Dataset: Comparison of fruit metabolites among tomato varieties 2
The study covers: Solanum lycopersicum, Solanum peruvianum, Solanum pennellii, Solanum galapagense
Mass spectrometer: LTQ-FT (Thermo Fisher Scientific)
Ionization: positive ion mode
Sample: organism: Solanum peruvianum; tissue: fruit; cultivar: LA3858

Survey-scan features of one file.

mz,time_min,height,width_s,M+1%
325.114,22.97,2.5e4,14,-
300.123,23.00,6.0e4,5,-
457.149,23.00,1.4e4,23,-
524.780,23.02,5.6e4,7,-
592.411,23.02,4.7e4,5,-
249.206,23.02,3.5e4,19,-
198.185,23.02,1.6e4,50,-
377.042,23.08,4.9e4,22,-
654.220,23.08,4.7e4,7,-
266.233,23.08,3.7e4,35,-
1339.201,23.08,3.2e4,7,-
1097.519,23.08,3.2e4,7,-
541.281,23.08,2.0e4,14,-
143.118,23.08,1.1e4,38,-
448.212,23.11,6.0e4,17,-
376.034,23.11,5.0e4,12,-
814.438,23.11,3.4e4,7,-
612.209,23.11,1.4e4,14,-
308.001,23.11,1.4e4,58,-
1085.742,23.14,7.1e4,8,139
142.098,23.14,6.8e4,19,-
540.612,23.14,6.1e4,126,-
679.298,23.14,3.1e4,8,-
249.206,23.14,2.9e4,8,-
635.797,23.14,2.8e4,7,-
1085.492,23.14,2.7e4,8,-
1085.956,23.14,1.4e4,7,-
1120.538,23.17,3.2e4,7,111
1034.557,23.17,1.4e4,42,-
303.090,23.17,9.7e3,9,-
266.233,23.19,3.0e4,9,-
1106.540,23.19,2.4e4,8,-
378.039,23.19,2.4e4,33,-
578.406,23.19,1.8e4,19,-
195.088,23.19,1.3e4,12,-
207.159,23.19,1.0e4,22,-
309.998,23.22,1.3e4,19,-
568.203,23.22,1.2e4,9,-
380.038,23.22,6.4e3,16,-
382.029,23.25,1.2e4,37,-
1124.681,23.28,1.0e4,21,-
810.434,23.28,9.7e3,23,-
810.378,23.32,1.3e4,23,-
391.284,23.32,7.7e3,16,-
469.354,23.35,2.1e4,44,-
491.155,23.35,1.1e4,7,-
1211.601,23.35,6.7e3,9,-
473.145,23.38,3.2e4,7,-
379.039,23.41,5.3e4,29,10
503.155,23.41,3.0e4,9,-
357.118,23.44,2.6e4,6,-
538.192,23.44,1.9e4,10,-
236.178,23.44,4.1e3,13,-
142.098,23.49,6.5e4,8,-
938.408,23.49,3.0e4,8,53
705.164,23.49,1.3e4,8,-
619.209,23.49,8.0e3,16,-
457.207,23.52,3.8e4,8,-
249.206,23.52,3.0e4,23,-
810.936,23.52,8.8e3,50,-
239.212,23.54,1.5e4,63,-
142.098,23.57,6.0e4,17,-
654.218,23.57,3.5e4,9,38
198.185,23.57,1.6e4,30,-
533.165,23.60,3.6e4,7,-
441.176,23.60,3.4e4,9,-
195.088,23.60,1.3e4,48,-
540.603,23.63,8.3e3,22,-
810.899,23.66,2.3e4,21,-
501.161,23.66,1.8e4,7,-
611.278,23.66,5.6e3,10,-
1296.175,23.69,3.5e4,7,-
1357.607,23.69,1.6e4,9,-
142.098,23.72,7.3e4,16,-
1088.995,23.72,4.4e4,7,-
1089.459,23.72,1.8e4,9,-
1090.205,23.72,1.5e4,7,-
684.229,23.75,2.1e4,10,-
287.095,23.75,1.8e4,7,-
379.038,23.78,6.0e4,25,-
377.042,23.78,5.7e4,27,-
235.179,23.78,3.2e4,26,-
491.155,23.78,2.1e4,7,-
381.036,23.78,2.1e4,37,-
199.029,23.78,1.3e4,40,-
470.357,23.78,6.3e3,14,-
236.184,23.80,5.5e4,18,-
624.208,23.80,3.4e4,8,-
249.206,23.83,3.4e4,21,-
519.150,23.86,6.5e4,7,-
377.041,23.86,5.8e4,11,-
1375.618,23.86,4.5e4,7,-
919.468,23.86,4.1e4,7,-
549.161,23.86,2.7e4,7,-
325.092,23.86,1.9e4,12,-
1359.621,23.89,2.6e4,14,65
1034.555,23.89,1.6e4,9,-
457.155,23.89,1.3e4,13,-
677.282,23.93,3.2e4,8,-
612.208,23.93,8.3e3,26,-
142.097,23.96,6.2e4,6,-
1371.619,23.96,2.8e4,6,-
235.176,23.96,9.1e3,18,-
609.270,23.99,6.1e4,116,-
578.405,23.99,7.5e3,16,-
654.218,24.02,8.2e4,11,22
142.097,24.02,6.9e4,53,-
266.233,24.02,3.5e4,37,-
249.206,24.02,2.7e4,14,-
378.039,24.02,2.6e4,16,-
197.081,24.02,1.6e4,5,-
224.186,24.05,1.7e4,39,-
519.150,24.08,4.6e4,9,-
608.202,24.08,3.6e4,7,32
540.604,24.11,8.9e3,20,-
266.229,24.11,5.1e3,16,-
1373.635,24.13,3.9e4,7,77
521.165,24.13,3.4e4,5,-
541.281,24.16,2.0e4,25,-
525.197,24.16,1.2e4,7,-
810.379,24.16,1.2e4,50,-
612.207,24.19,8.0e3,21,-
236.184,24.22,4.8e4,12,-
659.260,24.22,4.1e4,6,-
938.406,24.22,2.4e4,8,-
239.212,24.22,1.3e4,28,-
811.437,24.22,5.7e3,17,-
563.176,24.24,1.1e4,6,-
1101.661,24.24,5.9e3,20,-
1118.686,24.27,5.0e3,19,-
533.165,24.30,3.6e4,9,-
249.206,24.33,2.5e4,10,-
638.212,24.33,1.4e4,8,-
142.097,24.36,6.8e4,5,-
501.233,24.36,3.5e4,7,-
199.029,24.39,1.0e4,152,-
377.217,24.42,5.6e4,9,-
493.299,24.42,3.3e4,7,-
207.159,24.42,1.2e4,62,-
236.114,24.42,9.2e3,73,-
634.300,24.45,4.2e4,10,-
541.281,24.45,1.8e4,50,-
457.155,24.45,9.2e3,14,-
394.318,24.45,9.0e3,14,-
249.206,24.48,3.0e4,12,-
239.212,24.48,1.3e4,18,-
1034.553,24.48,9.2e3,24,-
1495.753,24.48,8.9e3,14,-
324.207,24.48,8.3e3,12,-
236.184,24.52,5.6e4,40,-
266.232,24.52,3.6e4,37,-
381.035,24.52,2.1e4,42,-
533.165,24.62,3.5e4,10,-
668.233,24.62,3.3e4,12,-
469.354,24.62,3.1e4,56,30
810.432,24.62,1.7e4,18,-
545.944,24.62,1.0e4,58,-
207.159,24.62,7.2e3,8,-
379.038,24.65,5.7e4,41,-
143.118,24.65,1.4e4,78,-
638.223,24.69,7.0e4,8,35
216.159,24.69,4.8e4,8,-
810.379,24.69,1.4e4,32,-
142.098,24.72,7.0e4,12,-
657.243,24.72,4.1e4,20,49
198.185,24.72,1.2e4,48,-
1120.727,24.72,9.8e3,18,-
377.041,24.82,6.3e4,51,-
610.211,24.82,6.8e3,35,-
657.231,24.86,6.9e3,12,-
376.042,24.89,2.6e4,22,-
207.159,24.89,1.5e4,10,-
143.118,24.93,1.2e4,15,-
510.211,24.93,1.0e4,7,-
252.217,24.96,2.5e4,12,-
609.298,24.96,9.0e3,133,-
378.047,24.96,5.7e3,20,-
142.097,24.99,6.6e4,39,-
252.217,25.04,6.0e4,10,-
224.184,25.04,2.0e4,6,-
287.095,25.04,1.3e4,12,-
238.201,25.04,1.3e4,13,-
455.263,25.07,7.7e4,10,-
698.244,25.07,3.7e4,8,-
229.141,25.07,1.5e4,15,-
249.206,25.10,2.8e4,12,-
376.043,25.10,2.2e4,7,-
659.158,25.10,1.2e4,7,-
892.400,25.12,2.3e4,10,59
380.041,25.12,5.6e3,53,-
807.344,25.18,5.6e4,9,-
143.118,25.21,9.7e3,26,-
378.043,25.21,9.4e3,114,-
250.209,25.24,6.9e3,15,-
266.232,25.28,3.3e4,55,-
668.233,25.31,7.5e4,10,33
1028.477,25.31,4.5e3,15,-
1028.505,25.34,3.1e4,28,54
309.998,25.34,1.4e4,90,-
812.417,25.34,9.2e3,29,-
